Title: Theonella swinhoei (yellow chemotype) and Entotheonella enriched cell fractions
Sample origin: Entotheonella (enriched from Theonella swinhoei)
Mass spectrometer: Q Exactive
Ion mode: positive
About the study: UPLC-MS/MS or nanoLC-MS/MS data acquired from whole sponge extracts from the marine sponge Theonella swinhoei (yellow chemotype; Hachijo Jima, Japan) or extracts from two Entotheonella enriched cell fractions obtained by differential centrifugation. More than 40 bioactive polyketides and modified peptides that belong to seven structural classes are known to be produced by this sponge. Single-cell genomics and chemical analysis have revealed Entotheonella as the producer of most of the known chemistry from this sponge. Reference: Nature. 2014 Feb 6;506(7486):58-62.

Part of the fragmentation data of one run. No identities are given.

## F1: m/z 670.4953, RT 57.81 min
Ion m/z | Intensity
149.0233 | 100
149.1325 | 5
157.1223 | 13
167.0340 | 10
175.1329 | 28
177.1638 | 14
178.1671 | 6
179.1799 | 8
189.1637 | 6
191.1797 | 9
227.2004 | 31
233.1745 | 14
259.2421 | 18
260.2453 | 18
261.2561 | 7
283.2625 | 14
284.2653 | 5
311.2939 | 13
312.2974 | 4
361.2726 | 5
362.2767 | 7
363.2887 | 32
364.2922 | 37
365.2955 | 8
389.2494 | 4
447.2940 | 5
621.4196 | 4
650.5203 | 7

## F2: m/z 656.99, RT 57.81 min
Ion m/z | Intensity
149.0235 | 8
157.1223 | 46
159.1379 | 10
173.1174 | 6
173.1327 | 7
175.1328 | 100
176.1361 | 13
227.2003 | 43
228.2035 | 6
233.1747 | 45
234.1779 | 7
251.1841 | 5
291.2152 | 10
299.2567 | 5
309.2258 | 8
313.2729 | 5
314.1642 | 5
315.1614 | 5
333.1732 | 5
341.3030 | 5
357.2412 | 6
367.2685 | 6
389.2509 | 8
413.2646 | 8
447.2935 | 13
505.3320 | 11
563.3774 | 11
621.4194 | 10

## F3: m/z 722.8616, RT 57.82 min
Ion m/z | Intensity
157.1223 | 16
175.1330 | 41
177.1637 | 9
184.0734 | 100
185.0770 | 11
223.0635 | 8
225.0427 | 5
233.1745 | 17
236.1490 | 14
259.2420 | 6
278.2842 | 4
297.2574 | 37
298.2607 | 9
299.2585 | 6
313.2742 | 6
361.2729 | 8
363.2888 | 16
413.2664 | 10
456.3679 | 7
460.3974 | 6
468.3676 | 6
472.3972 | 7
474.3757 | 19
486.3779 | 9
495.2659 | 14
500.3941 | 11
537.4877 | 8
551.3288 | 6

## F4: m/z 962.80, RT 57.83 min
Ion m/z | Intensity
221.0840 | 14
225.0428 | 38
227.0217 | 7
239.0947 | 38
240.0950 | 5
259.2420 | 6
279.1588 | 6
281.0503 | 11
285.0093 | 36
286.0096 | 6
299.0615 | 100
299.2578 | 35
300.0620 | 21
300.2611 | 7
313.2734 | 32
341.0175 | 7
342.9965 | 8
344.9760 | 24
345.9765 | 5
355.0695 | 23
359.0281 | 80
360.0285 | 17
361.2736 | 6
393.2980 | 11
415.0359 | 7
418.9942 | 8
537.4880 | 94
538.4909 | 34

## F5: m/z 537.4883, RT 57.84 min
Ion m/z | Intensity
55.0551 | 14
57.0343 | 10
57.0707 | 79
59.0499 | 54
67.0550 | 35
69.0706 | 59
71.0862 | 74
73.0475 | 3
81.0704 | 77
82.0738 | 7
83.0861 | 56
85.1017 | 42
87.0444 | 10
95.0860 | 100
96.0891 | 10
97.1017 | 30
99.0810 | 6
109.1015 | 56
110.1048 | 3
111.1169 | 11
115.0757 | 8
117.0910 | 9
123.1168 | 20
137.1323 | 8
282.2787 | 23
283.2811 | 3
299.0605 | 9
310.3099 | 4

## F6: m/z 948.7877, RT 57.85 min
Ion m/z | Intensity
67.0549 | 1
69.0707 | 2
71.0863 | 14
81.0705 | 3
83.0861 | 2
85.1018 | 1
87.0447 | 1
89.0603 | 1
95.0860 | 4
97.1018 | 1
109.1017 | 2
111.1173 | 1
113.1328 | 1
117.0913 | 1
123.1168 | 2
125.1328 | 1
135.1170 | 2
149.0234 | 100
150.0267 | 9
167.0339 | 13
168.0374 | 1
177.1641 | 3
189.1637 | 1
259.2420 | 3
299.2578 | 4
361.2726 | 2
523.4705 | 2

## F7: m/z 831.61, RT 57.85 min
Ion m/z | Intensity
175.1330 | 28
176.1361 | 3
177.1637 | 11
184.0733 | 100
185.0770 | 4
189.1638 | 6
225.0419 | 3
233.1744 | 13
259.2419 | 13
285.0089 | 3
299.0616 | 5
299.2568 | 3
301.1400 | 3
307.2625 | 3
355.0699 | 4
359.0268 | 4
361.2734 | 8
389.2499 | 3
413.2657 | 9
414.2678 | 3
441.2981 | 6
447.2904 | 3
505.3329 | 3
563.3771 | 4
621.4149 | 3
679.4601 | 3
737.5033 | 3
795.5416 | 3

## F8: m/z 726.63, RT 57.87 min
Ion m/z | Intensity
157.1224 | 7
162.1125 | 4
175.1330 | 20
177.1635 | 3
223.0634 | 7
225.0424 | 5
233.1750 | 9
236.1491 | 53
237.1518 | 6
264.2684 | 13
291.2162 | 3
297.2573 | 3
456.3685 | 27
457.3715 | 8
460.4047 | 4
470.3837 | 32
471.3876 | 13
472.3977 | 3
474.3780 | 48
475.3805 | 15
488.3944 | 96
489.3974 | 30
490.4009 | 4
500.3929 | 4
577.4797 | 9
578.4874 | 3
724.6174 | 8
726.6240 | 100

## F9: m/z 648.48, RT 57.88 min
Ion m/z | Intensity
135.1169 | 56
136.1205 | 8
145.0495 | 2
149.0234 | 2
149.1325 | 11
157.1224 | 7
163.1481 | 6
175.1330 | 12
177.1638 | 36
178.1670 | 5
189.1638 | 14
203.1792 | 3
233.1741 | 5
259.2420 | 100
260.2454 | 20
261.2547 | 3
269.2262 | 26
270.2294 | 5
287.2366 | 6
361.2735 | 42
362.2763 | 13
363.2884 | 15
364.2944 | 2
389.2682 | 54
390.2724 | 15
391.2838 | 21
392.2876 | 5
403.2846 | 2

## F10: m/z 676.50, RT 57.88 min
Ion m/z | Intensity
149.0234 | 36
150.0268 | 9
157.1223 | 50
159.1384 | 11
173.1173 | 5
175.1330 | 100
176.1363 | 10
177.1636 | 13
189.1641 | 6
233.1745 | 41
251.1853 | 5
257.2262 | 10
259.2419 | 7
288.2895 | 8
291.2133 | 8
309.2269 | 9
313.2734 | 7
320.1546 | 9
361.2736 | 6
367.2686 | 7
389.2498 | 7
393.2983 | 5
439.1492 | 6
447.2924 | 8
505.3324 | 8
537.4874 | 7
563.3874 | 9
621.4185 | 11

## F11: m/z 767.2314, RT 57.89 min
Ion m/z | Intensity
159.1377 | 8
167.0340 | 6
175.1330 | 80
176.1363 | 9
177.1636 | 15
178.1072 | 9
184.0733 | 100
185.0795 | 20
189.1640 | 10
191.1431 | 27
233.1747 | 36
236.1490 | 12
259.2426 | 6
291.2122 | 8
307.2629 | 6
313.2746 | 6
363.2878 | 6
413.2658 | 7
472.3630 | 6
482.3826 | 7
483.3903 | 9
493.2501 | 9
500.3942 | 16
501.3976 | 20
512.3925 | 7
619.3920 | 14
621.4190 | 6
765.6421 | 13

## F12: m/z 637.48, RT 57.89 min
Ion m/z | Intensity
149.0233 | 18
157.1224 | 23
175.1330 | 55
176.1365 | 6
177.1637 | 8
189.1636 | 6
233.1746 | 23
280.2630 | 11
283.2632 | 21
291.2165 | 5
292.2624 | 5
294.2797 | 6
311.2939 | 21
327.0777 | 100
328.0814 | 25
389.2500 | 6
447.2945 | 8
453.2185 | 70
454.2222 | 30
455.2245 | 7
505.3326 | 7
509.2798 | 7
525.1836 | 5
563.3780 | 8
579.3598 | 25
580.3636 | 16
581.2436 | 5
621.4161 | 8

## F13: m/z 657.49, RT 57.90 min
Ion m/z | Intensity
149.0233 | 9
157.1223 | 49
159.1379 | 8
173.1171 | 5
173.1325 | 6
175.1329 | 100
176.1364 | 11
227.2004 | 42
228.2033 | 9
233.1745 | 42
234.1781 | 7
251.1847 | 6
257.2255 | 3
291.2159 | 10
299.2583 | 3
309.2265 | 7
313.2737 | 6
341.3045 | 5
357.2420 | 7
367.2685 | 6
389.2502 | 11
413.2662 | 6
447.2939 | 17
505.3341 | 17
523.4727 | 3
563.3781 | 14
621.4200 | 15
622.4222 | 5

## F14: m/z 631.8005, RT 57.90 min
Ion m/z | Intensity
133.0862 | 8
135.1171 | 5
149.0233 | 25
157.1223 | 42
159.1381 | 7
175.1329 | 100
176.1364 | 10
177.1637 | 11
189.1638 | 6
227.2006 | 7
228.2041 | 6
233.1745 | 39
234.1785 | 5
251.1854 | 6
279.1012 | 74
280.1050 | 14
291.2136 | 7
313.2744 | 11
335.1637 | 29
336.1676 | 7
337.2725 | 7
367.2674 | 5
389.2481 | 6
413.2667 | 8
447.2953 | 8
505.3346 | 7
563.3764 | 6
621.4170 | 7

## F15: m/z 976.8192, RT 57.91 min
Ion m/z | Intensity
69.0706 | 2
71.0863 | 13
81.0705 | 3
83.0861 | 3
85.1018 | 2
87.0446 | 2
89.0602 | 1
95.0860 | 4
97.1016 | 2
109.1015 | 3
113.0600 | 1
117.0912 | 1
123.1170 | 2
135.1167 | 1
149.0233 | 100
150.0266 | 8
167.0339 | 13
177.1638 | 2
189.1637 | 1
313.2733 | 5
327.0772 | 1
551.5016 | 2

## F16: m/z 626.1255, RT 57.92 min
Ion m/z | Intensity
133.0860 | 4
149.0234 | 62
149.1327 | 3
150.0273 | 4
157.1224 | 38
159.1378 | 4
167.0339 | 9
175.1330 | 78
176.1365 | 4
215.1642 | 4
225.0413 | 7
227.2004 | 100
233.1745 | 29
239.0955 | 7
262.2520 | 9
276.2688 | 4
280.2633 | 98
281.2668 | 17
285.0092 | 4
291.2168 | 3
294.2789 | 44
295.2832 | 7
299.0616 | 4
309.2279 | 4
313.2731 | 7
327.2886 | 11
505.3322 | 4
563.3763 | 4

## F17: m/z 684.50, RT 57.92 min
Ion m/z | Intensity
149.0233 | 7
149.1326 | 8
151.1483 | 4
157.1224 | 6
163.1481 | 9
175.1331 | 13
177.1638 | 86
178.1672 | 15
179.1805 | 6
189.1638 | 35
190.1672 | 6
191.1801 | 5
205.1955 | 5
259.2419 | 100
260.2453 | 25
261.2574 | 12
269.2256 | 6
359.0289 | 4
361.2736 | 67
362.2769 | 22
363.2885 | 38
364.2924 | 10
446.3831 | 7
460.3996 | 89
461.4031 | 28
647.5002 | 9
648.5070 | 5
649.5164 | 6

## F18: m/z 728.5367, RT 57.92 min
Ion m/z | Intensity
157.1222 | 19
159.1381 | 6
168.0784 | 5
175.1329 | 58
176.1364 | 5
223.0618 | 7
225.0425 | 8
225.0910 | 7
233.1746 | 24
236.1490 | 62
237.1510 | 9
251.1063 | 8
264.2681 | 24
291.2159 | 7
299.0607 | 6
456.3676 | 23
457.3712 | 10
470.3839 | 38
471.3865 | 16
474.3781 | 44
475.3814 | 24
488.3942 | 100
489.3971 | 44
490.4012 | 9
577.4797 | 9
578.4830 | 5
679.4586 | 5
726.6241 | 77

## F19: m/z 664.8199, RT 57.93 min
Ion m/z | Intensity
149.1325 | 7
157.1224 | 3
163.1482 | 5
175.1331 | 7
177.1638 | 47
178.1669 | 5
189.1637 | 21
203.1792 | 4
233.1744 | 3
257.2264 | 3
259.2419 | 100
260.2452 | 17
261.2574 | 4
269.2261 | 9
359.0282 | 4
361.2733 | 85
362.2767 | 22
363.2888 | 41
389.2685 | 5
439.1476 | 3
439.2031 | 7
495.2083 | 6
495.2671 | 16
496.2707 | 7
551.3312 | 4
647.5026 | 11
648.5045 | 6
649.5174 | 6

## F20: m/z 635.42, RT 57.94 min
Ion m/z | Intensity
133.0865 | 2
135.1174 | 2
149.0234 | 4
157.1223 | 10
175.1330 | 21
177.1636 | 3
189.1640 | 2
233.1746 | 8
239.1064 | 2
279.1010 | 4
280.1038 | 3
313.2729 | 2
327.0778 | 100
328.0812 | 20
337.2733 | 3
383.1402 | 5
447.2923 | 2
453.2186 | 81
454.2221 | 26
455.2254 | 4
509.2809 | 8
510.2843 | 2
525.1794 | 4
579.3595 | 29
580.3628 | 14
581.2448 | 3
581.3634 | 3
635.4202 | 3

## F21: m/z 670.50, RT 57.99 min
Ion m/z | Intensity
149.0234 | 100
149.1328 | 5
157.1224 | 16
167.0338 | 9
175.1330 | 39
177.1638 | 15
178.1672 | 7
179.1801 | 8
189.1642 | 6
191.1795 | 8
227.2005 | 35
233.1747 | 15
259.2418 | 25
260.2454 | 21
261.2556 | 8
262.2592 | 4
283.2632 | 14
285.0091 | 6
311.2943 | 12
328.1802 | 5
359.0268 | 6
360.0285 | 5
361.2715 | 6
362.2767 | 7
363.2888 | 44
364.2923 | 49
365.2976 | 10
650.5193 | 9

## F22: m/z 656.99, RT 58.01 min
Ion m/z | Intensity
149.0235 | 11
157.1224 | 38
159.1378 | 8
173.1178 | 4
173.1313 | 5
175.1329 | 100
176.1361 | 10
177.1639 | 7
227.2004 | 62
228.2034 | 9
233.1745 | 39
251.1847 | 7
291.2159 | 9
299.2578 | 10
309.2252 | 7
313.2735 | 13
328.1797 | 7
333.1748 | 6
339.2893 | 7
341.3041 | 9
357.2423 | 7
367.2697 | 7
389.2491 | 8
413.2662 | 7
447.2912 | 13
505.3336 | 9
563.3761 | 13
621.4235 | 13

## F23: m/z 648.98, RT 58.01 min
Ion m/z | Intensity
135.1169 | 61
136.1203 | 6
145.0496 | 5
149.1323 | 12
157.1223 | 6
163.1479 | 9
175.1333 | 11
177.1637 | 33
178.1670 | 5
189.1638 | 14
191.1793 | 2
203.1790 | 5
233.1734 | 3
259.2418 | 100
260.2453 | 26
261.2555 | 7
269.2263 | 23
270.2289 | 6
287.2365 | 5
361.2734 | 39
362.2760 | 12
363.2892 | 24
364.2927 | 5
389.2683 | 46
390.2714 | 16
391.2832 | 39
392.2869 | 10
403.2851 | 5

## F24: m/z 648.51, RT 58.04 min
Ion m/z | Intensity
135.1169 | 52
136.1203 | 6
149.0233 | 4
149.1325 | 10
157.1224 | 6
163.1482 | 6
175.1330 | 12
177.1638 | 37
178.1673 | 4
189.1637 | 12
191.1797 | 2
233.1744 | 4
259.2419 | 100
260.2453 | 24
261.2556 | 5
269.2265 | 19
270.2287 | 5
287.2365 | 5
361.2737 | 37
362.2780 | 11
363.2882 | 18
364.2926 | 4
389.2686 | 43
390.2712 | 15
391.2836 | 35
392.2863 | 6
403.2871 | 3
648.5068 | 37

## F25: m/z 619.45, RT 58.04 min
Ion m/z | Intensity
173.1176 | 6
173.1324 | 3
175.1330 | 100
176.1367 | 10
177.1637 | 3
223.0634 | 6
225.0430 | 9
231.1591 | 3
233.1744 | 44
234.1781 | 8
239.1071 | 17
251.1853 | 6
291.2169 | 7
299.0622 | 6
299.2570 | 3
309.2270 | 6
311.2944 | 3
313.2740 | 7
367.2679 | 9
389.2509 | 7
425.3091 | 3
447.2930 | 9
505.3367 | 10
506.3344 | 5
563.3718 | 10
572.5386 | 8
573.5464 | 3
617.5078 | 7

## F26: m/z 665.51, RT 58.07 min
Ion m/z | Intensity
149.1326 | 9
151.1483 | 3
163.1482 | 7
175.1331 | 4
177.1638 | 47
178.1669 | 5
189.1638 | 20
191.1794 | 3
203.1798 | 3
205.1954 | 3
257.2266 | 3
259.2419 | 100
260.2453 | 14
261.2576 | 8
269.2263 | 9
359.0280 | 5
361.2734 | 77
362.2768 | 20
363.2888 | 66
389.2682 | 5
391.2839 | 3
439.2027 | 7
495.2668 | 18
496.2708 | 8
551.3307 | 3
647.5027 | 9
648.5079 | 5
649.5172 | 10

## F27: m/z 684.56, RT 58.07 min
Ion m/z | Intensity
149.0236 | 5
149.1325 | 7
151.1483 | 5
163.1480 | 9
165.1639 | 5
175.1332 | 7
177.1638 | 82
178.1673 | 13
179.1806 | 5
189.1638 | 31
190.1673 | 6
191.1803 | 4
205.1953 | 6
259.2420 | 100
260.2452 | 25
261.2576 | 18
269.2263 | 5
359.0287 | 7
361.2735 | 57
362.2768 | 19
363.2888 | 53
364.2924 | 16
460.4001 | 30
461.4037 | 10
647.5023 | 7
648.5031 | 5
649.5176 | 9
650.5255 | 4

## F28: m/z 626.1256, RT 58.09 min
Ion m/z | Intensity
149.0234 | 63
150.0269 | 4
157.1222 | 40
159.1378 | 13
167.0343 | 9
175.1330 | 77
176.1363 | 10
215.1643 | 4
223.0633 | 12
225.0426 | 24
227.2006 | 100
233.1747 | 33
239.0956 | 4
262.2525 | 4
280.2633 | 78
281.2673 | 19
285.0098 | 5
291.2163 | 4
294.2791 | 59
295.2825 | 10
299.0616 | 15
299.2577 | 4
313.2739 | 8
327.2885 | 4
355.0703 | 7
442.0341 | 4
505.3366 | 4
621.4168 | 9

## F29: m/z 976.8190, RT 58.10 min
Ion m/z | Intensity
69.0707 | 2
71.0863 | 13
81.0705 | 3
83.0862 | 2
85.1018 | 1
87.0446 | 1
95.0861 | 4
97.1015 | 1
109.1016 | 3
113.0604 | 1
123.1169 | 2
149.0234 | 100
150.0267 | 9
167.0340 | 13
168.0373 | 1
177.1638 | 2
313.2736 | 5
551.5034 | 2

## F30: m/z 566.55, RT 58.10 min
Ion m/z | Intensity
121.1014 | 5
123.1170 | 5
135.1169 | 4
137.1326 | 3
149.1325 | 2
157.1220 | 3
175.1330 | 6
227.2004 | 8
264.2684 | 4
266.2840 | 12
267.2874 | 2
270.2796 | 3
278.2840 | 100
279.2874 | 23
280.2951 | 2
290.2837 | 2
292.2995 | 5
296.2944 | 14
297.2985 | 3
299.2578 | 18
300.2619 | 3
311.2572 | 6
313.2729 | 5
325.2732 | 7
425.8295 | 3
549.4851 | 7
550.4864 | 3
564.4692 | 2

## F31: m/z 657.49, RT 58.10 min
Ion m/z | Intensity
149.0233 | 10
157.1224 | 49
158.1259 | 3
159.1379 | 11
173.1324 | 8
175.1330 | 100
176.1362 | 10
177.1640 | 4
227.2002 | 46
228.2034 | 4
233.1746 | 45
234.1781 | 4
251.1859 | 3
257.2261 | 4
291.2158 | 11
299.0616 | 7
299.2581 | 4
309.2267 | 10
313.2734 | 4
339.2891 | 11
341.3047 | 5
357.2426 | 7
367.2685 | 8
389.2520 | 12
447.2906 | 11
505.3346 | 12
563.3724 | 14
621.4175 | 12

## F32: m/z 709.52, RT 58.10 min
Ion m/z | Intensity
149.0234 | 2
157.1223 | 5
159.1379 | 1
162.1125 | 2
175.1330 | 14
176.1363 | 2
177.1635 | 1
184.0735 | 2
227.2005 | 1
233.1745 | 7
259.2414 | 1
291.2161 | 1
456.3702 | 1
458.3839 | 3
460.3997 | 13
461.4033 | 3
472.3995 | 100
473.4029 | 22
474.4175 | 2
591.4979 | 2
707.6157 | 2

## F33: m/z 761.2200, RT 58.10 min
Ion m/z | Intensity
167.0554 | 18
184.0733 | 100
221.0843 | 7
225.0426 | 21
226.0432 | 7
239.0948 | 23
240.0955 | 9
241.0914 | 6
281.0504 | 8
285.0090 | 15
286.0094 | 7
299.0614 | 91
300.0619 | 48
301.0591 | 34
302.0592 | 7
344.9755 | 19
345.9759 | 13
346.9739 | 10
355.0694 | 12
356.0702 | 9
357.0673 | 5
359.0281 | 47
360.0284 | 32
361.0259 | 26
362.0259 | 6
415.0364 | 11
416.0367 | 9
417.0346 | 8

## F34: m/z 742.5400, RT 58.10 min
Ion m/z | Intensity
167.0555 | 20
168.0557 | 3
175.1330 | 7
184.0730 | 5
221.0837 | 5
223.0634 | 6
225.0429 | 17
226.0437 | 4
233.1745 | 3
239.0948 | 19
240.0958 | 4
281.0504 | 8
283.0282 | 4
285.0088 | 13
286.0102 | 3
299.0615 | 100
300.0619 | 30
301.0591 | 18
341.0173 | 4
342.9962 | 4
344.9760 | 26
345.9760 | 9
346.9745 | 6
355.0689 | 6
359.0281 | 40
360.0284 | 14
361.0262 | 10
415.0370 | 5

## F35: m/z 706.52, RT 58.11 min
Ion m/z | Intensity
227.2005 | 22
233.1745 | 100
234.1775 | 14
251.1845 | 15
259.2428 | 12
291.2144 | 27
297.2574 | 50
298.2610 | 17
299.0596 | 17
299.2592 | 17
309.2276 | 16
311.2948 | 15
313.2737 | 12
316.3203 | 18
355.0661 | 9
357.2621 | 30
363.2898 | 27
367.2690 | 18
413.2675 | 13
431.3023 | 14
458.3828 | 45
523.4728 | 17
537.5323 | 23
538.5252 | 14
563.5026 | 14
565.5185 | 27
621.4040 | 10
679.4647 | 12

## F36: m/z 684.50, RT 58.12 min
Ion m/z | Intensity
149.0235 | 6
149.1325 | 8
151.1481 | 4
163.1481 | 8
165.1638 | 5
175.1333 | 9
177.1638 | 85
178.1673 | 12
179.1804 | 6
189.1638 | 36
190.1670 | 6
205.1954 | 7
259.2419 | 100
260.2452 | 26
261.2576 | 15
269.2261 | 5
359.0285 | 7
361.2735 | 59
362.2769 | 20
363.2888 | 53
364.2921 | 13
446.3848 | 4
460.4001 | 21
461.4026 | 7
647.5018 | 7
648.5088 | 5
649.5189 | 10
650.5238 | 5

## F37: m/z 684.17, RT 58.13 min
Ion m/z | Intensity
149.0236 | 5
149.1325 | 7
151.1482 | 5
163.1480 | 10
165.1641 | 4
175.1333 | 8
177.1638 | 86
178.1671 | 14
179.1803 | 4
189.1637 | 37
190.1671 | 7
191.1797 | 5
205.1952 | 6
259.2419 | 100
260.2450 | 24
261.2575 | 15
269.2264 | 6
359.0276 | 7
361.2734 | 62
362.2767 | 19
363.2887 | 51
364.2920 | 14
446.3826 | 4
460.4000 | 18
461.4035 | 5
647.5042 | 8
648.5078 | 4
649.5181 | 10

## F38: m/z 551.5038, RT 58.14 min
Ion m/z | Intensity
55.0551 | 13
57.0343 | 19
57.0707 | 69
59.0500 | 100
60.0533 | 3
67.0549 | 29
69.0707 | 41
71.0864 | 52
81.0705 | 72
83.0862 | 59
85.0655 | 3
85.1018 | 33
87.0446 | 20
95.0861 | 93
96.0894 | 3
97.1019 | 32
98.1049 | 3
99.0808 | 5
109.1016 | 70
110.1047 | 3
111.1171 | 12
115.0756 | 14
117.0910 | 15
123.1169 | 24
137.1329 | 10
264.2679 | 11
311.2566 | 3
380.8102 | 3

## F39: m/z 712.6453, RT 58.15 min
Ion m/z | Intensity
57.0344 | 6
57.0708 | 3
58.0660 | 4
59.0500 | 30
60.0816 | 2
71.0863 | 3
75.0449 | 1
83.0860 | 1
85.1016 | 2
87.0447 | 5
99.0810 | 2
115.0759 | 4
117.0914 | 4
144.1021 | 6
149.0231 | 3
162.1124 | 6
236.1493 | 2
460.3996 | 7
461.4042 | 2
472.3991 | 9
473.4025 | 3
474.4151 | 100
475.4185 | 34
476.4215 | 4
712.6446 | 6

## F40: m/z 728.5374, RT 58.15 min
Ion m/z | Intensity
157.1223 | 27
175.1330 | 70
176.1366 | 8
177.1641 | 8
184.0734 | 9
225.0430 | 10
225.0906 | 8
233.1748 | 34
236.1490 | 65
237.1519 | 8
251.1068 | 8
291.2155 | 7
299.0621 | 12
447.2910 | 6
456.3685 | 30
457.3729 | 12
470.3839 | 31
471.3870 | 18
474.3776 | 36
474.4191 | 14
475.3699 | 17
488.3942 | 100
489.3974 | 42
490.4012 | 9
577.4805 | 8
621.4157 | 6
679.4603 | 6
726.6277 | 86

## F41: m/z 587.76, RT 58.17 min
Ion m/z | Intensity
123.1170 | 10
125.1330 | 3
137.1324 | 6
139.1485 | 2
151.1481 | 7
157.1226 | 2
165.1635 | 4
175.1329 | 5
221.2262 | 2
233.1747 | 2
257.2473 | 3
299.2570 | 6
300.2607 | 3
313.2733 | 100
314.2768 | 26
315.2798 | 4
327.2883 | 3
413.2684 | 2
550.4884 | 3
551.5030 | 70
552.5063 | 34
553.5105 | 8

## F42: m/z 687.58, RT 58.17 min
Ion m/z | Intensity
149.0233 | 100
151.1481 | 11
157.1224 | 28
167.0337 | 14
175.1330 | 54
177.1638 | 63
178.1669 | 27
189.1637 | 22
190.1670 | 11
233.1744 | 23
255.2323 | 19
259.2419 | 61
260.2452 | 44
261.2567 | 22
262.2618 | 18
285.0095 | 15
299.0612 | 11
309.2784 | 19
357.2636 | 13
359.0264 | 19
361.2732 | 31
362.2763 | 21
363.2885 | 67
364.2918 | 61
365.2990 | 15
461.4019 | 14
650.5226 | 16
685.4379 | 12

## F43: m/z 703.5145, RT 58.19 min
Ion m/z | Intensity
149.0233 | 40
151.1481 | 14
153.0546 | 15
157.1224 | 39
171.0653 | 19
175.1329 | 100
177.1638 | 24
184.0733 | 13
189.0759 | 12
189.1641 | 15
227.2003 | 19
233.1745 | 37
297.2573 | 36
299.0613 | 15
312.3259 | 22
355.0687 | 10
357.2634 | 58
358.2658 | 12
361.2740 | 12
363.2890 | 21
431.2991 | 21
505.3338 | 12
519.3754 | 14
537.5266 | 31
538.5273 | 15
621.4183 | 15
679.4601 | 15
701.6471 | 14

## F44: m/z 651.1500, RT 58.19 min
Ion m/z | Intensity
135.1169 | 47
136.1202 | 12
149.1325 | 10
157.1223 | 11
163.1480 | 8
175.1329 | 29
177.1637 | 27
178.1671 | 7
189.1638 | 10
233.1750 | 12
259.2419 | 70
260.2454 | 32
261.2562 | 14
269.2266 | 10
327.0776 | 21
361.2734 | 8
362.2768 | 12
363.2884 | 36
364.2924 | 10
390.2712 | 12
391.2832 | 57
392.2870 | 17
453.2184 | 30
454.2228 | 8
579.3600 | 24
635.4229 | 8
648.5068 | 21
649.5175 | 100

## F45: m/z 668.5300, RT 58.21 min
Ion m/z | Intensity
149.0236 | 4
149.1325 | 8
151.1482 | 4
163.1482 | 6
175.1333 | 7
177.1638 | 40
178.1673 | 10
179.1798 | 5
189.1638 | 17
190.1672 | 5
191.1795 | 6
205.1950 | 6
255.2318 | 6
259.2419 | 68
260.2453 | 28
261.2573 | 13
269.2258 | 5
309.2784 | 4
359.0279 | 5
361.2735 | 26
362.2767 | 19
363.2888 | 100
364.2924 | 27
365.2968 | 6
391.2828 | 4
648.5073 | 4
649.5178 | 12
650.5214 | 7

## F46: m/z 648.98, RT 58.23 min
Ion m/z | Intensity
135.1170 | 65
136.1202 | 10
145.0496 | 3
149.1325 | 9
157.1225 | 5
163.1481 | 10
175.1331 | 12
177.1637 | 44
178.1676 | 5
189.1635 | 14
190.1670 | 2
203.1792 | 5
233.1744 | 3
259.2419 | 100
260.2455 | 26
261.2552 | 3
269.2261 | 22
270.2292 | 5
287.2364 | 7
361.2735 | 41
362.2764 | 11
363.2885 | 21
364.2942 | 3
389.2686 | 50
390.2711 | 15
391.2831 | 26
392.2878 | 6
403.2826 | 4

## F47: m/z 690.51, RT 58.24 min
Ion m/z | Intensity
149.0233 | 28
150.0267 | 3
157.1223 | 17
159.1381 | 4
167.0340 | 3
175.1329 | 43
176.1360 | 4
177.1635 | 5
189.1633 | 3
233.1745 | 17
234.1779 | 3
259.2418 | 3
291.2157 | 3
301.1410 | 5
357.2623 | 2
361.2732 | 8
363.2882 | 8
389.2480 | 3
413.2659 | 8
447.2912 | 4
505.3343 | 4
551.5024 | 6
563.3756 | 2
621.4199 | 3
679.4597 | 4
687.4948 | 3
688.4990 | 78
690.5141 | 100

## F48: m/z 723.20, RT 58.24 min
Ion m/z | Intensity
157.1223 | 34
159.1380 | 10
175.1329 | 84
176.1367 | 8
177.1637 | 16
184.0734 | 63
189.1638 | 9
223.0635 | 19
225.0425 | 13
233.1745 | 35
236.1495 | 9
259.2420 | 14
297.2571 | 36
298.2609 | 10
299.0611 | 15
311.2932 | 10
313.2728 | 7
361.2742 | 12
363.2888 | 21
413.2669 | 17
460.4017 | 53
461.4062 | 8
472.3998 | 100
473.4036 | 13
486.4180 | 19
495.2666 | 17
500.3934 | 18
551.3264 | 8

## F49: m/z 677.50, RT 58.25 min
Ion m/z | Intensity
149.0232 | 23
157.1222 | 42
159.1379 | 10
175.1329 | 100
176.1365 | 8
177.1632 | 11
189.1638 | 7
233.1745 | 38
251.1852 | 6
257.2255 | 8
259.2415 | 10
288.2889 | 14
291.2171 | 7
367.2693 | 6
383.0868 | 9
389.2479 | 8
393.2966 | 7
396.4192 | 6
439.1491 | 20
440.1534 | 7
447.2926 | 12
479.2353 | 6
505.3333 | 11
549.3109 | 8
563.3746 | 12
605.3748 | 19
606.3807 | 6
621.4183 | 14

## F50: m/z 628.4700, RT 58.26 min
Ion m/z | Intensity
149.0233 | 58
157.1223 | 28
167.0340 | 8
175.1329 | 68
176.1367 | 8
177.1639 | 6
223.0635 | 19
225.0428 | 35
227.0218 | 9
227.2003 | 100
228.2041 | 18
233.1743 | 25
277.0854 | 10
280.2633 | 10
285.0094 | 8
294.2787 | 19
299.0620 | 20
299.2577 | 7
313.2731 | 10
327.2884 | 10
333.1482 | 21
355.0698 | 6
389.2097 | 11
413.2661 | 7
442.0346 | 9
447.2926 | 6
505.3336 | 7
621.4158 | 7

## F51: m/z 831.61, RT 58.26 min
Ion m/z | Intensity
175.1330 | 33
177.1638 | 18
184.0734 | 100
185.0775 | 4
189.1638 | 8
191.1423 | 3
196.0731 | 6
225.0428 | 5
233.1747 | 14
259.2418 | 22
260.2448 | 4
285.0092 | 6
291.2151 | 3
299.0617 | 8
301.1410 | 4
355.0698 | 7
359.0286 | 6
361.2733 | 17
362.2774 | 4
413.2660 | 17
414.2692 | 4
441.2979 | 8
447.2930 | 4
621.4174 | 3
647.5018 | 6
679.4573 | 4
687.4980 | 5
737.5015 | 4
